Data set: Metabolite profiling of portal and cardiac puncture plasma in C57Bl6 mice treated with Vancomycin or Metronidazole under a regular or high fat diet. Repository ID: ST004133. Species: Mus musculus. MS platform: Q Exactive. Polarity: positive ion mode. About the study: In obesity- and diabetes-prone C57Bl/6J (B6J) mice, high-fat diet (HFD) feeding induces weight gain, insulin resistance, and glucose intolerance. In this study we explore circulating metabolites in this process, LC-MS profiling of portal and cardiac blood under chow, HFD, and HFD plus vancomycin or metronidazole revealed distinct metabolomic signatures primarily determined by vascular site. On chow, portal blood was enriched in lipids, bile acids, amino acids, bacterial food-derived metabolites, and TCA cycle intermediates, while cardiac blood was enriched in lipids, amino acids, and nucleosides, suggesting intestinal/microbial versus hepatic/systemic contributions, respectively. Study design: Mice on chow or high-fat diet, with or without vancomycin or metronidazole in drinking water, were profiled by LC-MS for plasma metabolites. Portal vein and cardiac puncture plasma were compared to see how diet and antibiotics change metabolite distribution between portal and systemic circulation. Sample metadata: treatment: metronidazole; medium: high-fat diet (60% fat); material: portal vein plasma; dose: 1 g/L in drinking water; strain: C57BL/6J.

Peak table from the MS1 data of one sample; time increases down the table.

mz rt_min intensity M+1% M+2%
98.984 1.75 2.1e5 - -
360.235 1.75 2.8e6 - -
461.271 1.75 2.4e6 21 -
346.220 1.75 1.4e6 21 -
483.253 1.75 1.4e6 - -
406.277 1.75 1.2e6 25 -
375.198 1.75 1.0e6 21 -
578.386 1.75 9.1e5 - -
389.250 1.75 7.8e5 - -
156.137 1.75 7.6e5 - -
423.196 1.75 5.0e5 - -
129.090 1.75 4.9e5 - -
620.592 1.75 4.6e5 40 -
347.204 1.75 4.4e5 - -
318.233 1.75 3.2e5 - -
287.219 1.75 2.9e5 - -
401.338 1.75 2.4e5 - -
421.295 1.75 2.2e5 - -
393.264 1.75 2.0e5 - -
405.162 1.75 1.9e5 - -
371.240 1.76 1.1e6 19 -
371.276 1.76 1.1e6 23 -
203.127 1.76 4.8e5 - -
279.111 1.76 4.2e5 - -
217.142 1.76 3.9e5 - -
242.173 1.76 3.8e5 - -
251.162 1.76 3.7e5 - -
210.111 1.76 2.5e5 - -
170.116 1.76 2.3e5 - -
339.214 1.76 2.2e5 - -
385.292 1.76 2.0e5 - -
397.181 1.76 1.8e5 - -
353.230 1.76 1.7e5 - -
432.189 1.76 2.1e6 33 -
447.256 1.76 2.0e6 22 -
378.209 1.76 1.2e6 18 -
364.230 1.76 1.0e6 21 -
357.224 1.76 8.0e5 - -
178.085 1.76 7.3e5 - -
361.183 1.76 6.9e5 - -
341.229 1.76 4.7e5 - -
490.299 1.76 3.9e5 - -
416.223 1.76 3.4e5 - -
102.091 1.76 3.4e5 - -
124.111 1.76 2.5e5 - -
594.577 1.76 2.4e5 - -
152.106 1.76 2.2e5 - -
332.204 1.77 1.6e6 21 -
417.281 1.77 1.2e6 - -
304.173 1.77 9.1e5 - -
375.235 1.77 6.6e5 - -
325.197 1.77 4.8e5 - -
139.111 1.77 4.6e5 - -
306.225 1.77 4.3e5 - -
284.183 1.77 3.2e5 - -
402.208 1.77 2.8e5 - -
666.634 1.77 2.8e5 - -
115.075 1.77 2.8e5 - -
309.203 1.77 2.5e5 - -
348.162 1.77 2.1e5 - -
298.199 1.77 2.0e5 - -
127.111 1.77 1.8e5 - -
454.170 1.77 1.7e5 - -
415.229 1.77 2.8e6 - -
241.178 1.77 2.7e6 - -
218.137 1.77 2.1e6 - -
357.261 1.77 1.5e6 15 -
390.209 1.77 1.5e6 23 -
375.271 1.77 1.4e6 21 -
276.215 1.77 1.3e6 18 -
469.238 1.77 1.2e6 26 -
155.106 1.77 1.2e6 - -
350.214 1.77 1.1e6 24 -
329.193 1.77 1.1e6 18 -
232.153 1.77 1.0e6 - -
228.158 1.77 9.1e5 - -
327.214 1.77 8.9e5 - -
392.261 1.77 8.7e5 - -
273.204 1.77 8.5e5 23 -
358.219 1.77 8.5e5 25 -
311.182 1.77 6.1e5 - -
272.184 1.77 6.1e5 - -
378.245 1.77 5.7e5 - -
297.203 1.77 5.4e5 - -
476.282 1.77 4.9e5 - -
364.194 1.77 4.7e5 - -
173.080 1.77 4.4e5 - -
210.147 1.77 4.4e5 - -
333.188 1.77 4.3e5 - -
195.137 1.77 3.6e5 - -
101.059 1.77 2.7e5 - -
307.188 1.77 2.4e5 - -
315.178 1.78 1.3e6 18 -
641.255 1.78 6.7e5 49 -
268.152 1.78 4.3e5 - -
249.147 1.78 4.0e5 - -
216.158 1.78 2.8e5 - -
510.220 1.78 2.7e5 - -
286.199 1.78 2.7e5 - -
347.167 1.78 2.7e5 - -
423.211 1.78 1.8e5 - -
313.198 1.78 1.5e6 - -
318.188 1.78 1.0e6 - -
301.162 1.78 7.4e5 - -
221.116 1.78 6.0e5 - -
274.199 1.78 5.0e5 - -
143.106 1.78 4.4e5 - -
132.044 1.78 3.7e5 - -
456.225 1.78 3.2e5 - -
223.095 1.78 3.0e5 - -
290.157 1.78 2.9e5 - -
395.164 1.78 2.3e5 - -
196.132 1.78 1.9e5 - -
320.240 1.79 8.1e5 - -
221.152 1.79 6.8e5 - -
276.180 1.79 5.2e5 - -
295.188 1.79 5.2e5 - -
330.188 1.79 4.4e5 - -
185.127 1.79 4.3e5 - -
416.233 1.79 3.9e5 - -
409.180 1.79 3.8e5 - -
242.181 1.79 3.7e5 - -
293.172 1.79 3.4e5 - -
316.209 1.79 2.6e5 - -
442.210 1.79 2.0e5 - -
239.162 1.79 2.3e6 14 -
538.516 1.79 1.1e6 31 -
376.193 1.79 7.4e5 - -
508.308 1.79 5.9e5 - -
97.101 1.79 5.6e5 - -
344.204 1.79 5.1e5 - -
313.139 1.79 5.1e5 - -
491.282 1.79 4.7e5 - -
473.271 1.79 4.6e5 - -
181.121 1.79 4.2e5 - -
508.204 1.79 3.4e5 - -
365.191 1.79 3.3e5 - -
256.152 1.79 1.8e6 - -
254.137 1.79 1.4e6 - -
406.313 1.79 1.2e6 28 -
419.224 1.79 8.2e5 - -
281.172 1.79 7.2e5 - -
520.506 1.79 5.0e5 - -
235.131 1.79 4.4e5 - -
83.085 1.79 4.2e5 - -
274.163 1.79 4.0e5 - -
314.202 1.79 3.8e5 - -
359.240 1.79 3.7e5 - -
311.219 1.79 2.5e5 - -
639.963 1.79 2.4e5 - -
401.214 1.80 2.6e6 21 -
399.247 1.80 1.5e6 22 -
237.110 1.80 1.4e6 17 -
455.222 1.80 8.0e5 - -
287.147 1.80 7.0e5 - -
441.206 1.80 6.6e5 - -
219.100 1.80 4.2e5 - -
423.238 1.80 4.1e5 - -
146.059 1.80 4.0e5 - -
336.199 1.80 3.4e5 - -
226.106 1.80 3.1e5 - -
513.264 1.80 2.5e5 - -
373.219 1.80 2.4e5 - -
381.214 1.80 2.1e5 - -
135.080 1.80 2.5e6 12 -
223.131 1.80 2.2e6 16 -
387.199 1.80 1.7e6 20 -
269.126 1.80 1.6e6 22 -
375.152 1.80 8.9e5 - -
267.157 1.80 7.9e5 - -
109.101 1.80 6.6e5 - -
107.085 1.80 5.4e5 - -
322.183 1.80 5.1e5 - -
438.193 1.80 4.6e5 - -
285.121 1.80 3.5e5 - -
370.105 1.80 3.4e5 - -
389.168 1.80 3.3e5 - -
316.173 1.80 2.8e5 - -
431.203 1.80 2.8e5 - -
269.173 1.81 2.9e6 - -
278.194 1.81 1.2e6 - -
260.184 1.81 8.2e5 - -
285.092 1.81 7.5e5 - -
283.150 1.81 7.3e5 - -
185.116 1.81 6.3e5 - -
369.222 1.81 5.6e5 - -
240.121 1.81 3.9e5 - -
83.085 1.81 3.8e5 - -
163.074 1.81 3.8e5 - -
111.019 1.81 3.0e5 - -
255.140 1.81 2.3e5 - -
422.235 1.81 2.0e6 - -
299.183 1.81 1.6e6 - -
157.085 1.81 1.2e6 - -
225.147 1.81 9.7e5 - -
295.115 1.81 8.2e5 - -
397.198 1.81 7.6e5 40 -
214.014 1.81 5.3e5 - -
207.137 1.81 4.7e5 - -
453.164 1.81 3.9e5 - -
357.141 1.81 3.6e5 - -
612.247 1.81 3.5e5 - -
202.143 1.81 3.1e5 - -
284.292 1.81 2.6e5 - -
111.080 1.81 2.4e5 - -
437.190 1.82 1.6e6 - -
136.021 1.82 1.4e6 - -
270.168 1.82 8.7e5 - -
227.163 1.82 7.2e5 - -
251.126 1.82 4.6e5 - -
175.095 1.82 4.3e5 - -
262.199 1.82 3.1e5 - -
159.990 1.82 2.2e5 - -
460.266 1.82 2.3e6 - -
245.173 1.82 1.2e6 - -
213.022 1.82 6.4e5 - -
309.165 1.82 6.1e5 - -
248.184 1.82 5.4e5 - -
193.121 1.82 5.4e5 - -
427.191 1.82 4.8e5 - -
348.199 1.82 3.3e5 - -
209.176 1.82 2.9e5 - -
191.142 1.82 2.9e5 - -
376.229 1.82 2.9e5 - -
625.260 1.82 2.7e5 - -
258.131 1.82 2.4e5 - -
73.544 1.82 2.3e5 - -
387.190 1.83 2.4e6 27 -
244.189 1.83 2.2e6 16 -
286.163 1.83 1.5e6 - -
373.183 1.83 9.0e5 - -
198.184 1.83 8.2e5 - -
270.176 1.83 5.3e5 - -
208.168 1.83 5.3e5 - -
209.152 1.83 5.3e5 - -
78.802 1.83 3.2e5 - -
232.026 1.83 3.1e5 - -
302.194 1.83 2.6e5 - -
173.131 1.83 2.6e5 - -
564.370 1.83 2.2e5 - -
149.022 1.83 2.2e5 - -
378.282 1.83 2.5e6 19 -
269.134 1.83 1.9e6 16 -
211.132 1.83 8.5e5 - -
73.264 1.83 4.5e5 - -
133.064 1.83 3.6e5 - -
237.183 1.83 2.6e5 - -
413.175 1.83 2.5e5 - -
264.179 1.83 2.5e6 12 -
445.240 1.83 4.9e5 - -
462.274 1.83 4.2e5 - -
81.069 1.83 4.1e5 - -
131.533 1.83 3.8e5 - -
253.142 1.84 2.2e6 18 -
611.244 1.84 7.0e5 - -
331.209 1.84 5.0e5 - -
529.334 1.84 5.0e5 - -
480.277 1.84 5.0e5 - -
293.134 1.84 4.4e5 - -
282.168 1.84 4.1e5 - -
142.093 1.84 2.7e5 - -
374.186 1.84 2.4e5 - -
317.220 1.84 2.8e6 - -
408.220 1.84 8.4e5 - -
214.151 1.84 6.4e5 - -
359.167 1.84 5.6e5 - -
420.220 1.84 4.1e5 - -
189.130 1.84 3.8e5 - -
231.149 1.84 2.7e5 - -
362.214 1.84 2.6e5 - -
231.157 1.85 1.6e6 - -
179.106 1.85 5.7e5 - -
323.180 1.85 5.0e5 - -
261.146 1.85 3.7e5 - -
547.344 1.85 2.6e5 - -
448.250 1.85 2.6e5 - -
394.204 1.85 6.0e5 - -
274.165 1.85 5.1e5 - -
346.256 1.85 5.0e5 - -
337.238 1.85 4.0e5 - -
143.069 1.85 3.4e5 - -
311.123 1.85 3.0e5 - -
272.147 1.85 2.7e5 - -
556.526 1.85 2.4e5 - -
359.240 1.85 2.3e5 - -
159.989 1.85 2.1e5 - -
283.188 1.86 1.8e6 22 -
478.194 1.86 1.7e6 33 -
197.116 1.86 1.3e6 9 -
317.193 1.86 5.9e5 - -
345.188 1.86 2.4e5 - -
429.281 1.86 2.3e5 - -
188.127 1.86 2.7e6 - -
153.090 1.86 1.9e6 13 -
242.137 1.86 1.8e6 16 -
209.116 1.86 1.1e6 - -
364.266 1.86 6.9e5 - -
173.116 1.86 4.8e5 - -
151.111 1.86 4.2e5 - -
129.054 1.86 4.0e5 - -
447.292 1.86 2.6e5 - -
480.209 1.86 2.4e5 - -
494.189 1.86 2.3e5 - -
277.141 1.86 2.0e5 - -
336.235 1.87 2.7e6 - -
341.191 1.87 1.6e6 15 -
239.126 1.87 1.6e6 16 -
192.137 1.87 8.2e5 - -
250.163 1.87 6.7e5 - -
378.354 1.87 4.2e5 - -
347.313 1.87 4.1e5 - -
109.064 1.87 3.7e5 - -
442.203 1.87 3.5e5 - -
536.339 1.87 3.1e5 - -
302.157 1.87 2.4e5 - -
147.064 1.87 2.4e5 - -
155.069 1.87 2.7e6 11 -
374.140 1.87 1.7e6 19 -
137.059 1.87 1.7e6 13 -
325.115 1.87 1.1e6 - -
81.069 1.87 6.7e5 - -
163.074 1.87 6.3e5 - -
228.121 1.87 5.5e5 - -
211.095 1.87 4.7e5 - -
157.121 1.87 3.7e5 - -
380.188 1.87 3.5e5 - -
240.085 1.87 3.3e5 - -
237.991 1.87 3.1e5 - -
176.070 1.87 2.9e5 - -
299.136 1.87 2.8e5 - -
419.142 1.87 2.7e5 - -
390.245 1.87 2.6e5 - -
300.186 1.87 2.4e5 - -
115.038 1.87 2.4e5 - -
221.077 1.87 2.4e5 - -
431.312 1.87 2.3e5 - -
311.219 1.87 2.3e5 - -
385.182 1.87 1.9e5 - -
183.101 1.87 1.3e6 - -
364.339 1.87 9.6e5 - -
310.059 1.87 7.2e5 - -
127.075 1.87 5.5e5 - -
657.250 1.87 3.6e5 - -
70.010 1.87 3.4e5 - -
345.151 1.87 3.3e5 - -
323.083 1.87 3.3e5 - -
333.297 1.87 3.3e5 - -
304.209 1.88 1.8e6 21 -
279.017 1.88 1.7e6 - -
190.106 1.88 9.3e5 - -
191.163 1.88 6.1e5 - -
205.121 1.88 5.2e5 - -
111.043 1.88 4.1e5 - -
145.049 1.88 3.1e5 - -
541.295 1.88 2.4e5 - -
85.027 1.88 2.4e5 - -
93.069 1.88 2.4e5 - -
219.100 1.88 2.2e5 - -
345.224 1.88 2.1e5 - -
137.095 1.88 8.4e5 - -
350.324 1.88 7.4e5 - -
181.085 1.88 5.6e5 - -
251.162 1.88 4.6e5 - -
165.090 1.88 4.4e5 - -
459.255 1.88 3.9e5 - -
71.794 1.88 3.5e5 - -
220.059 1.88 3.2e5 - -
217.142 1.88 2.9e5 - -
431.224 1.88 2.7e5 - -
147.079 1.88 2.3e5 - -
331.172 1.88 2.3e5 - -
141.054 1.89 2.3e6 - -
244.153 1.89 2.3e6 - -
285.167 1.89 2.2e6 18 37
248.147 1.89 2.2e6 - -
113.059 1.89 1.6e6 - -
256.116 1.89 1.1e6 - -
121.064 1.89 8.5e5 - -
261.204 1.89 6.7e5 - -
501.302 1.89 6.5e5 - -
332.240 1.89 5.9e5 - -
352.318 1.89 5.9e5 - -
214.106 1.89 5.3e5 - -
212.090 1.89 5.1e5 - -
282.028 1.89 4.8e5 - -
440.309 1.89 3.6e5 - -
441.245 1.89 3.3e5 - -
354.334 1.89 2.7e5 - -
519.313 1.89 2.6e5 - -
295.012 1.89 2.6e5 - -
415.266 1.89 2.6e5 - -
359.157 1.89 2.6e5 - -
356.130 1.89 2.4e5 - -
487.287 1.89 2.3e5 - -
107.048 1.89 2.1e5 - -
361.173 1.89 1.4e6 27 -
167.069 1.89 1.2e6 - -
149.059 1.89 9.4e5 - -
319.282 1.89 9.0e5 - -
224.090 1.89 7.1e5 - -
